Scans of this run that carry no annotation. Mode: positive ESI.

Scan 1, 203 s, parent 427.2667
Product m/z	rel_int
427.266	1000
409.256	10
363.000	247
362.003	78
360.999	12
344.990	185
343.993	191
342.989	51
326.979	16
316.995	31

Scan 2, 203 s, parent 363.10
Product m/z	rel_int
274.079	253
246.084	314
243.055	234
242.053	1000
241.049	361
185.033	158
184.032	625
183.029	757
179.034	136
107.049	154

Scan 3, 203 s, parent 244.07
Product m/z	rel_int
244.068	43
229.049	30
216.073	299
215.070	1000
150.026	158
149.023	935
121.028	34

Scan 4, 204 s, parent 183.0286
Product m/z	rel_int
183.029	924
169.009	50
168.006	1000
140.011	35

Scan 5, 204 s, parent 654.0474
Product m/z	rel_int
654.047	259
640.029	130
639.025	63
612.032	215
611.029	1000
597.011	128
596.006	255
568.010	85

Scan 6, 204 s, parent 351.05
Product m/z	rel_int
351.048	1000
345.029	34
336.025	180
327.017	39
286.048	40
176.867	28
119.086	29

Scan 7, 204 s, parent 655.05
Product m/z	rel_int
641.023	70
640.033	356
625.062	121
613.032	82
612.030	603
611.028	1000
598.011	67
597.007	387
596.005	284
568.010	139

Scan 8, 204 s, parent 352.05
Product m/z	rel_int
352.052	1000
336.025	252
308.027	179
278.954	132

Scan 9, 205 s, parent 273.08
Product m/z	rel_int
246.084	55
245.081	495
242.053	106
241.050	1000
230.058	57
229.050	59
216.074	51
213.055	65
179.034	301
147.044	59

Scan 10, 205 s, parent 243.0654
Product m/z	rel_int
243.065	145
216.074	112
215.070	1000
150.026	49
149.023	919

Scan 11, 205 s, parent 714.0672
Product m/z	rel_int
700.048	172
699.044	600
685.027	371
684.021	592
670.004	167
668.998	228
657.029	223
656.026	1000
642.007	98
641.003	161

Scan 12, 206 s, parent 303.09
Product m/z	rel_int
287.051	235
285.076	65
257.081	282
230.089	79
229.086	1000
181.050	90
167.034	878
163.039	700
135.044	67
107.050	588

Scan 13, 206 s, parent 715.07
Product m/z	rel_int
700.048	400
699.044	375
686.031	168
685.026	1000
684.022	373
670.004	445
668.999	191
657.029	520
656.026	742
642.008	306

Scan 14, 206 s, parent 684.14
Product m/z	rel_int
670.094	1000
669.032	255
655.071	941
653.999	89
653.077	57
641.035	94
640.042	144
627.069	129
626.011	156
353.063	106

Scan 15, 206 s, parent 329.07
Product m/z	rel_int
329.066	1000
316.058	227
315.050	265
314.042	142
301.035	308
287.055	76
286.047	158
258.052	66
257.044	90
121.029	206

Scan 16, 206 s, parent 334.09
Product m/z	rel_int
334.090	167
319.066	149
318.064	669
317.061	42
304.043	212
303.040	1000
302.038	133

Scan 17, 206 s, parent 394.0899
Product m/z	rel_int
389.071	92
375.005	73
311.117	499
182.154	92
98.097	1000

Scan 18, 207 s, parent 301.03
Product m/z	rel_int
287.051	110
286.047	1000
274.043	37
273.039	365
217.050	54
147.044	33
121.028	51

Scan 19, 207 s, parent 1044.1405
Product m/z	rel_int
714.067	122
700.048	261
699.044	1000
685.026	217
684.021	546
671.049	82
670.002	43
668.998	102
657.029	92
656.026	433

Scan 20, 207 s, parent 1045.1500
Product m/z	rel_int
714.066	125
701.051	131
700.048	712
699.044	1000
686.029	126
685.027	659
684.022	599
670.002	155
657.029	263
656.026	533

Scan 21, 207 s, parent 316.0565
Product m/z	rel_int
316.058	132
302.039	139
301.034	1000
273.039	203

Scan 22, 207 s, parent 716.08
Product m/z	rel_int
700.048	368
687.030	280
686.030	583
685.026	1000
671.007	268
670.003	518
658.031	278
657.030	644
642.008	412
403.968	264

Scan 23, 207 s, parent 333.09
Product m/z	rel_int
333.087	256
318.063	243
317.061	678
316.058	41
303.040	340
302.038	1000
301.035	125

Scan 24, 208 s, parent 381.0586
Product m/z	rel_int
381.058	1000
367.039	30
366.035	289
359.046	21
358.012	28
357.008	109
341.034	36
338.996	27
338.040	26
323.020	23

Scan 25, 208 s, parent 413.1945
Product m/z	rel_int
397.975	43
391.062	1000
376.038	505
373.051	121
354.176	78
353.174	566
335.163	125
329.061	76
301.141	80
219.139	47

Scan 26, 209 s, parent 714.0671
Product m/z	rel_int
700.044	157
699.044	605
685.026	321
684.021	621
670.004	117
668.998	231
657.027	191
656.026	1000
642.010	92
641.003	189

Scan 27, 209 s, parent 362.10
Product m/z	rel_int
362.095	201
348.074	49
347.072	402
346.069	1000
332.048	64
331.045	204
303.050	31
241.050	32
183.029	42

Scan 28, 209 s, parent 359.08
Product m/z	rel_int
359.076	1000
344.053	323
329.029	43
327.050	60
317.062	41
316.058	149
301.034	51
287.055	66
271.060	45
151.039	140

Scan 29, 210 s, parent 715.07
Product m/z	rel_int
700.042	603
699.043	593
685.023	1000
684.019	525
670.002	340
668.998	196
657.027	702
656.025	991
642.004	275
641.001	207

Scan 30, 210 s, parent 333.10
Product m/z	rel_int
318.063	357
317.061	1000
303.040	302
302.038	970
301.034	119
259.096	170
167.034	253
163.039	160
161.023	71
137.060	249

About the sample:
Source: Euphorbiaceae
MS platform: Q-Exactive Plus
Preparation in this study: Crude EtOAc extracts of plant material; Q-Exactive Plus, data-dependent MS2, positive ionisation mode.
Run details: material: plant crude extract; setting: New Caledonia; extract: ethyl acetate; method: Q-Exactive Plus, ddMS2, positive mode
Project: New Caledonian Euphorbiaceae part1
Repository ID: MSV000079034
